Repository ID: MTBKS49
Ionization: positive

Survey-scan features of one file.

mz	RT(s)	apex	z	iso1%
383.837	164	3.9e1	-	-
341.133	164	2.6e1	-	-
159.963	164	2.8e1	-	-
300.861	164	2.8e1	-	-
124.962	164	2.7e1	-	-
339.812	164	2.6e1	-	-
149.022	165	2.7e1	-	-
135.973	165	2.4e1	-	-
118.963	166	2.6e1	-	-
373.966	166	2.7e1	-	-
296.007	167	7.0e1	-	-
385.842	167	3.2e1	-	-
535.034	167	2.4e1	-	-
294.010	167	1.0e2	-	-
534.018	167	1.0e2	1	28
456.061	167	8.3e1	1	22
453.053	167	8.1e1	-	-
540.007	167	5.8e1	-	-
119.959	167	3.3e1	-	-
126.965	167	2.8e1	-	-
222.078	167	2.6e1	-	-
367.126	167	2.3e1	-	-
140.950	168	7.7e1	-	-
281.048	168	2.9e1	-	-
147.936	169	5.6e1	-	-
384.834	169	3.7e1	-	-
297.079	171	4.3e1	-	-
185.987	171	2.6e1	-	-
191.021	171	2.4e1	-	-
147.932	171	4.9e1	-	-
116.959	171	3.8e1	-	-
177.054	171	3.5e1	-	-
149.024	171	3.0e1	-	-
281.056	171	2.7e1	-	-
140.953	172	1.0e2	-	-
130.967	172	5.6e1	-	-
380.842	172	4.1e1	-	-
126.969	173	2.8e1	-	-
139.987	174	1.0e2	-	-
157.976	175	5.9e1	-	-
285.986	175	4.7e1	-	-
289.994	175	6.9e1	-	-
248.970	175	4.4e1	-	-
284.990	175	3.6e1	-	-
183.961	176	2.3e1	-	-
385.832	176	2.3e1	-	-
386.842	177	4.6e1	-	-
161.971	177	2.3e1	-	-
182.961	178	6.3e1	-	-
116.967	178	3.4e1	-	-
144.964	178	2.9e1	-	-
133.931	178	2.5e1	-	-
188.974	178	2.3e1	-	-
149.021	178	2.9e1	-	-
147.936	179	7.2e1	-	-
298.090	179	5.8e1	-	-
142.990	179	5.0e1	-	-
382.840	179	3.8e1	-	-
364.002	180	2.9e1	-	-
160.078	180	2.4e1	-	-
125.965	180	6.1e1	-	-
297.077	180	4.7e1	-	-
469.131	180	3.1e1	-	-
135.972	180	2.8e1	-	-
185.987	180	2.6e1	-	-
112.016	180	2.5e1	-	-
378.840	180	2.4e1	-	-
178.035	181	4.1e1	-	-
112.958	181	2.5e1	-	-
178.987	181	3.6e1	-	-
178.990	182	4.7e1	-	-
384.836	182	3.6e1	-	-
342.100	183	3.4e1	-	-
398.025	183	3.1e1	-	-
300.864	183	2.7e1	-	-
493.973	183	7.2e1	-	-
162.043	183	2.9e1	-	-
126.967	183	2.3e1	-	-
330.211	184	4.0e1	-	-
495.971	184	3.7e1	-	-
116.965	184	3.2e1	-	-
302.859	184	2.3e1	-	-
191.032	185	7.4e1	-	-
383.064	185	5.1e1	-	-
192.031	185	2.8e1	-	-
347.125	185	2.6e1	-	-
281.052	185	2.8e1	-	-
187.980	185	2.8e1	-	-
142.990	187	5.1e1	-	-
114.959	187	4.8e1	-	-
384.837	187	3.9e1	-	-
382.841	187	3.8e1	-	-
388.999	187	7.7e1	-	-
390.996	187	3.5e1	-	-
384.022	188	7.7e1	-	-
339.985	188	7.2e1	-	-
146.063	188	3.9e1	-	-
192.066	188	6.2e1	-	-
154.024	188	5.7e1	-	-
209.091	189	7.1e1	-	-
